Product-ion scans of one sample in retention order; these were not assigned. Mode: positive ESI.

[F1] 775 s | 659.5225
mz,intensity
659.521,100
657.507,45
657.457,6
657.341,3
657.244,4
656.527,8
656.449,7
620.415,4
566.479,5
559.432,7
520.401,3
505.359,3
487.427,3
447.371,4
425.156,3
399.382,4
365.184,3
235.130,4
195.120,3
158.966,3
135.044,3
115.033,3

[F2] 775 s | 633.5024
mz,intensity
633.507,100
631.501,13
631.410,7
630.516,31
630.461,8
629.495,3
612.493,4
543.476,4
469.388,3
449.992,3
349.299,3
325.200,3
319.222,4
281.083,3
261.224,3
235.135,5
226.952,3
174.792,3
165.126,3
144.076,3
137.131,3
130.059,3

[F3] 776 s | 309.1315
mz,intensity
309.131,100
307.222,14
282.985,7
194.887,10
151.069,10
85.037,11

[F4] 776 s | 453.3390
mz,intensity
451.320,25
451.236,17
450.382,27
407.279,17
405.251,15
393.213,30
392.800,29
389.783,18
302.822,15
285.806,16
284.805,15
248.208,23
216.922,20
210.181,12
188.043,10
187.038,100
187.008,20
133.075,15
124.082,17

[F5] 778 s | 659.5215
mz,intensity
659.523,100
657.506,19
657.385,3
656.485,4
654.612,1
560.438,2
547.641,2
450.369,2
448.380,1
447.381,2
425.254,2
379.274,1
362.249,2
361.216,2
326.216,2
295.048,1
264.862,1
255.075,1
248.143,2
235.129,3
153.126,1
131.085,2

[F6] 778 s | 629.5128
mz,intensity
629.509,97
627.495,100
627.425,32
627.346,6
626.485,39
626.424,14
625.458,8
611.511,10
609.481,12
604.395,5
373.723,7
351.195,7
331.259,6
307.267,7
307.121,7
301.077,5
251.197,5
191.898,8
190.907,7
151.045,6
132.092,6
100.906,6

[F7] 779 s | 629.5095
mz,intensity
629.509,89
627.497,100
627.438,31
626.487,28
626.433,7
626.374,4
625.472,5
611.509,4
609.484,7
517.292,4
516.512,6
503.354,3
446.329,4
418.344,4
369.359,4
327.223,3
274.000,4
254.210,4
239.040,5
145.096,4
110.034,4
87.043,4

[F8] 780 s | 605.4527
mz,intensity
605.453,100
603.547,16
603.498,35
603.418,34
602.523,25
602.488,25
592.378,6
544.478,7
475.427,6
409.147,8
389.340,7
385.799,6
371.169,7
325.208,11
324.202,8
319.228,9
317.061,6
282.311,7
267.126,8
237.918,7
142.940,9
90.970,7

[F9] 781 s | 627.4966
mz,intensity
627.493,100
625.911,3
625.555,4
625.483,61
625.385,3
624.550,3
624.403,9
613.497,4
611.475,3
610.483,5
609.473,4
455.461,4
347.254,3
309.174,4
295.184,3
287.154,3
275.014,4
247.163,3
233.150,3
190.898,4
171.148,3
159.128,3

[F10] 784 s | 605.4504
mz,intensity
605.451,100
603.494,6
603.425,22
603.336,7
602.541,9
602.503,8
602.445,10
590.517,6
589.521,14
587.503,17
543.508,6
517.688,5
478.746,5
325.213,8
324.209,6
291.239,5
282.320,9
267.213,6
221.225,6
219.209,6
168.934,8
105.074,7

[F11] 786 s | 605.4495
mz,intensity
605.448,100
603.547,3
603.491,6
603.437,15
603.307,3
602.578,3
590.528,3
585.486,4
584.486,3
389.338,3
353.278,3
321.222,3
314.299,3
309.277,3
289.860,3
282.317,4
242.121,3
227.107,5
220.965,4
177.133,4
174.058,4
125.087,3

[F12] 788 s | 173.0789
mz,intensity
173.079,100
160.082,15
158.070,5
155.145,19
130.058,13

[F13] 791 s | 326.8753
mz,intensity
325.272,13
304.683,15
303.930,14
302.988,11
296.683,14
286.905,12
285.953,12
281.902,14
280.926,14
280.902,21
279.910,24
261.893,100
255.120,13
247.249,15
243.866,12
238.880,33
233.900,19
211.887,15
192.876,24
158.965,11
158.930,13
98.984,16

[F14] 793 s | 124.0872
mz,intensity
124.087,100
83.058,3

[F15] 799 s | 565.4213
mz,intensity
565.418,100
563.475,8
563.410,13
562.501,14
548.491,9
544.517,5
529.488,7
524.356,5
498.482,6
406.376,7
405.366,10
331.246,5
330.253,33
282.294,9
265.253,16
264.266,7
259.236,5
259.163,9
258.157,11
214.159,5
191.104,5
173.092,8

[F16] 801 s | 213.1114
mz,intensity
213.112,100
190.062,9
170.177,9
130.082,10
129.050,15
129.026,11

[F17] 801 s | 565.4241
mz,intensity
565.419,100
563.488,12
563.419,12
562.488,33
562.372,9
515.969,8
504.523,6
330.255,30
310.312,27
299.309,7
284.291,11
282.278,7
281.309,7
259.166,10
258.161,18
254.063,6
247.243,6
226.952,8
201.162,7
174.118,6
174.094,6
125.098,6

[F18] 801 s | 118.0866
mz,intensity
118.088,100
101.042,11

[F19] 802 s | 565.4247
mz,intensity
563.438,50
562.486,100
549.487,37
545.526,26
405.382,64
330.255,28
327.340,54
310.319,37
309.328,25
300.310,38
299.309,28
282.281,74
280.223,25
265.253,38
264.267,46
258.164,50
247.251,24
234.160,24
208.178,25
177.168,23
173.091,39
160.035,33

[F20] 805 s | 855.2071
mz,intensity
855.204,100
853.645,3
852.529,2
851.282,3
835.812,2
813.246,2
777.619,3
685.545,2
684.521,3
587.244,2
460.772,3
447.329,2
372.100,4
371.103,5
363.750,2
357.070,2
299.062,2
297.079,3
295.980,2
231.063,2
226.944,3
226.045,3

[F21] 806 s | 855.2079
mz,intensity
855.202,100
853.299,2
851.939,2
851.248,3
831.754,2
825.895,2
824.619,2
814.950,2
800.560,2
769.410,2
750.179,2
685.528,2
664.925,2
550.443,2
447.122,2
445.129,2
374.082,2
372.101,5
360.021,2
355.063,5
285.011,4
213.157,2

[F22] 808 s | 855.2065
mz,intensity
855.211,100
852.993,4
851.507,3
851.232,3
850.709,4
824.139,3
818.399,4
796.161,4
787.423,3
754.478,6
455.254,4
445.134,4
373.126,5
371.071,4
362.031,3
359.025,5
299.057,8
285.007,6
225.045,8
190.906,3
123.005,3
102.954,4

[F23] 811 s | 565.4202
mz,intensity
565.423,100
563.514,10
563.392,10
562.474,9
527.510,9
514.777,11
510.565,11
466.307,9
430.915,8
330.259,8
327.336,10
310.303,16
309.325,10
284.827,16
282.313,12
282.277,36
273.155,10
267.273,15
244.144,8
226.953,23
158.964,9
90.969,10

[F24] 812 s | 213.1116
mz,intensity
213.113,100
90.974,11

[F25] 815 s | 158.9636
mz,intensity
90.976,100

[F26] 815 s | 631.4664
mz,intensity
631.464,100
629.509,49
629.458,44
629.385,12
628.496,13
613.508,9
528.380,6
430.379,6
426.992,5
355.272,7
325.206,9
324.205,29
267.127,17
259.171,6
226.949,7
207.071,7
164.004,6
158.963,7
131.087,6
118.933,5
116.990,7
89.964,5

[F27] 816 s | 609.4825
mz,intensity
609.482,100
607.465,60
606.507,6
599.746,6
589.509,8
520.574,10
447.397,7
438.419,6
433.194,10
367.242,7
330.249,8
326.249,8
326.212,7
302.219,14
292.243,6
282.322,13
273.184,7
228.117,9
199.067,7
194.054,7
174.063,6
112.122,6

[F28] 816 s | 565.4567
mz,intensity
565.455,100
563.361,6
562.482,9
530.513,4
451.287,7
384.320,7
310.315,10
309.322,5
299.308,5
285.181,6
282.278,17
265.224,4
261.139,6
247.238,4
226.945,6
190.904,5
162.996,4
158.059,5
149.022,9
97.100,4
90.975,12
82.945,6

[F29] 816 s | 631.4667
mz,intensity
631.463,100
629.707,6
629.509,47
629.446,28
629.377,15
615.543,6
613.524,14
612.504,5
574.668,6
463.411,6
355.071,6
339.026,5
325.205,7
324.199,36
281.144,8
267.135,18
254.132,10
227.092,6
184.893,7
173.055,6
123.080,5
82.942,6

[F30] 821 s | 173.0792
mz,intensity
173.267,4
173.082,100
173.045,7
172.118,5

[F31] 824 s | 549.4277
mz,intensity
549.423,48
546.383,14
537.536,14
529.427,9
528.485,20
516.503,12
512.288,15
511.322,12
511.281,16
494.372,12
493.368,41
382.937,10
332.267,9
331.261,25
330.251,100
329.247,38
243.026,11
242.167,33
228.004,10
223.064,9
142.936,18
117.961,11

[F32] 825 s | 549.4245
mz,intensity
549.425,50
547.521,10
547.372,16
546.353,13
529.295,9
527.976,10
511.281,9
494.386,9
493.359,26
331.261,31
330.252,100
329.247,64
299.128,10
273.179,16
260.173,16
243.169,11
242.163,41
241.161,10
225.905,8
216.921,9
161.015,10
142.937,17

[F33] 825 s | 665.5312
mz,intensity
665.533,100
663.437,11
662.534,21
662.477,4
632.473,6
631.467,18
625.063,3
589.982,3
536.934,4
456.965,3
453.719,3
436.997,4
303.189,3
302.889,3
295.222,3
225.056,3
205.036,5
163.150,3
123.117,3
115.084,3
101.070,4
80.948,8

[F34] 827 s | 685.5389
mz,intensity
685.539,100
683.573,4
683.513,13
683.414,3
681.772,3
681.675,4
673.358,4
666.469,3
525.357,3
463.325,4
409.240,4
399.216,4
324.165,3
279.164,3
233.162,3
217.078,4
190.899,4
186.890,3
150.966,3
107.967,3
102.044,3
90.976,4

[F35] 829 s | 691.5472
mz,intensity
691.548,100
689.706,4
689.520,4
688.566,5
668.910,4
640.827,4
631.451,3
630.670,3
545.116,3
528.597,5
525.368,5
420.923,3
406.816,4
356.381,4
329.129,3
322.709,4
296.245,3
203.090,3
162.913,4
158.021,3
101.069,3
99.088,5

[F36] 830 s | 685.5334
mz,intensity
685.536,100
683.524,12
683.481,6
682.549,3
682.297,3
679.494,3
621.475,3
611.427,3
514.302,2
377.184,3
375.273,3
352.807,3
337.314,4
334.301,3
332.283,3
322.718,4
303.257,3
285.254,2
284.825,3
229.010,2
158.965,3
149.990,3

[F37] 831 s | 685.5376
mz,intensity
685.542,100
683.640,6
683.522,16
683.208,4
683.065,5
682.215,6
681.111,7
638.527,4
569.480,3
552.376,3
530.725,4
524.325,4
485.401,5
382.201,3
377.003,4
329.231,3
298.032,6
267.183,4
223.096,4
218.916,3
202.093,4
101.055,4

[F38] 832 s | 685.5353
mz,intensity
685.539,100
683.528,24
682.799,7
682.489,4
681.802,7
681.720,4
677.079,5
643.016,3
616.504,4
615.878,7
515.309,3
473.986,4
384.978,5
339.305,5
329.244,4
327.231,5
288.130,4
285.824,4
247.101,4
175.137,5
175.079,4
101.073,7

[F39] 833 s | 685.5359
mz,intensity
685.537,100
683.517,22
599.406,6
560.500,8
554.376,7
546.877,5
545.363,5
525.300,6
500.572,6
366.005,9
352.812,5
330.711,5
329.232,5
314.273,5
283.290,6
279.168,5
279.133,5
227.955,5
226.964,5
158.964,5
157.125,5
101.069,6

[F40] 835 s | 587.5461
mz,intensity
587.546,100
585.480,15
584.467,7
569.495,5
542.469,6
538.879,6
467.394,3
453.758,5
448.801,4
352.902,4
341.264,4
340.868,5
313.164,4
307.258,4
299.240,4
227.187,4
213.164,4
181.085,4
165.120,5
159.123,4
137.115,3
122.106,5

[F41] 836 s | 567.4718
mz,intensity
567.472,100
565.624,7
565.457,8
565.410,13
564.450,11
547.527,8
546.470,10
529.520,9
524.662,7
511.540,8
502.001,6
464.520,6
407.904,8
362.916,7
326.886,6
312.326,8
311.290,5
282.319,8
282.278,13
267.060,6
264.237,10
90.980,7

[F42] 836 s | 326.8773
mz,intensity
325.267,5
325.217,12
321.978,7
311.286,7
304.911,10
302.815,5
286.987,7
281.898,8
279.911,9
263.883,8
261.897,44
259.966,7
245.880,10
233.901,8
230.957,5
192.877,5
184.870,7
158.964,100
153.065,6
120.991,7
115.968,7
90.976,58

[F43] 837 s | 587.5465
mz,intensity
587.545,100
585.476,14
584.454,6
520.862,4
500.951,5
445.368,4
418.885,3
377.252,6
363.318,5
333.279,4
305.185,4
287.251,5
252.879,3
242.128,6
219.228,5
190.898,4
186.987,4
173.134,4
163.150,5
142.941,6
123.056,4
81.069,4

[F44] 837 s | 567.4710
mz,intensity
567.475,100
565.559,9
565.419,21
565.363,6
564.447,18
564.383,6
557.120,6
547.523,5
546.538,12
524.211,5
417.264,6
331.263,8
310.312,16
282.278,9
258.155,10
244.144,5
229.065,7
205.042,5
190.904,5
171.116,6
142.939,10
83.087,6

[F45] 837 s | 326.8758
mz,intensity
326.877,8
325.227,9
325.192,14
281.897,11
279.898,16
263.895,10
262.899,8
262.040,7
261.895,25
245.878,8
243.882,14
242.126,8
238.882,5
190.902,13
188.102,7
163.001,8
159.965,8
158.962,100
146.916,11
128.022,9
116.967,7
90.975,52

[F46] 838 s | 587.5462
mz,intensity
587.548,100
585.867,3
585.542,4
585.485,11
585.436,5
584.461,8
571.520,3
533.376,3
527.844,7
443.403,4
429.371,3
420.391,3
417.049,3
404.935,2
349.258,4
345.279,3
297.260,3
283.299,3
216.914,3
158.971,3
117.959,3
82.946,2

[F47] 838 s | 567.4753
mz,intensity
567.473,100
565.439,13
540.424,6
452.256,5
431.907,7
430.920,10
386.102,6
362.919,8
358.957,4
353.958,5
353.796,5
310.317,6
282.281,17
281.253,5
273.203,4
268.993,5
266.853,4
252.873,5
200.955,4
164.924,5
90.977,6
87.042,7

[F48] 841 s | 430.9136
mz,intensity
429.407,6
429.368,7
429.317,10
429.019,15
428.315,10
320.864,8
304.981,10
294.945,10
229.794,5
226.952,100
205.126,11
184.891,7
165.087,11
90.976,18
80.948,7

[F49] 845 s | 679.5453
mz,intensity
679.545,100
676.548,3
637.507,3
637.013,2
613.474,6
588.462,2
504.814,3
492.290,3
410.233,2
380.103,2
347.253,3
339.244,3
300.278,3
270.986,3
252.129,2
223.131,2
184.971,3
159.971,2
141.104,4
123.118,2
112.090,3
103.074,3

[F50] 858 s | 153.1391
mz,intensity
153.139,100
136.092,11

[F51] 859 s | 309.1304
mz,intensity
309.128,100
249.266,5
248.730,5
246.227,9
243.955,13
242.936,14
213.190,12
212.089,9

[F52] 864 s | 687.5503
mz,intensity
687.551,100
685.546,26
685.494,18
685.425,15
667.606,8
667.108,9
657.337,9
617.490,9
608.368,11
563.448,8
551.081,9
516.984,8
478.552,12
409.268,10
367.170,9
352.900,8
309.101,11
216.919,15
178.168,9
174.955,8
152.090,9
147.093,11

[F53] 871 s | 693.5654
mz,intensity
693.563,100
691.549,2
691.456,3
680.449,2
624.708,2
522.783,2
489.715,3
488.783,4
454.930,2
422.877,3
353.271,2
352.893,3
352.819,2
351.722,2
307.704,2
251.188,2
226.949,3
184.887,2
158.966,2
139.950,3
120.991,2
80.948,3

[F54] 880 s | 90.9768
mz,intensity
90.977,21
88.005,100
79.003,34

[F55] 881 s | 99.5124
mz,intensity
98.007,4
97.010,100
96.013,7
92.947,9
88.028,6
88.006,60
74.938,12

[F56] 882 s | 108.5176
mz,intensity
107.013,15
106.015,11
102.958,10
98.952,13
98.068,7
98.014,100
97.949,15
97.011,18
96.012,14
92.945,8
88.005,15
74.938,11

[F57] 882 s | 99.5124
mz,intensity
98.006,8
97.010,100
96.010,7
92.948,2
88.004,45
87.005,7
78.998,7

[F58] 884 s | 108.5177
mz,intensity
106.961,4
104.017,6
100.009,5
98.014,54
97.954,5
97.030,6
97.011,9
96.010,56
95.010,15
90.947,17
90.905,4
89.006,10
88.950,4
88.024,11
88.007,6
87.004,100
86.007,26
81.997,9
77.999,8

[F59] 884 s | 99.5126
mz,intensity
98.004,5
97.039,3
97.010,100
96.988,3
96.048,4
96.010,58
94.000,3
91.070,3
90.949,8
88.004,46
87.982,3
87.004,65
78.997,3
78.073,4
77.999,7
74.938,3

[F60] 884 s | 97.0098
mz,intensity
90.944,6
88.005,14
87.004,100
86.007,35
77.997,15

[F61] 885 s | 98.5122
mz,intensity
97.008,7
96.009,82
95.012,10
90.947,4
88.005,9
87.004,100
86.007,11
77.998,17

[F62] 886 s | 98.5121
mz,intensity
97.009,4
96.010,91
95.011,8
90.947,7
87.004,100
86.008,5
82.997,2
77.999,12

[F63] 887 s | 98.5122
mz,intensity
97.010,3
96.009,80
95.011,7
90.948,4
88.005,2
87.004,100
86.007,7
82.997,3
77.999,10
77.002,2

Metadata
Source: Mus musculus
MS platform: maXis
Strain: FVB
Material: feces
Extract: ethanol-water (9:1)
Time: 5 months
Health: FVB NASH driven HCC, CD8ko
Antibiotics: none
Method: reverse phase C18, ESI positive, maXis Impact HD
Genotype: Cd8a knockout
Treatment: high-fat diet
Dataset: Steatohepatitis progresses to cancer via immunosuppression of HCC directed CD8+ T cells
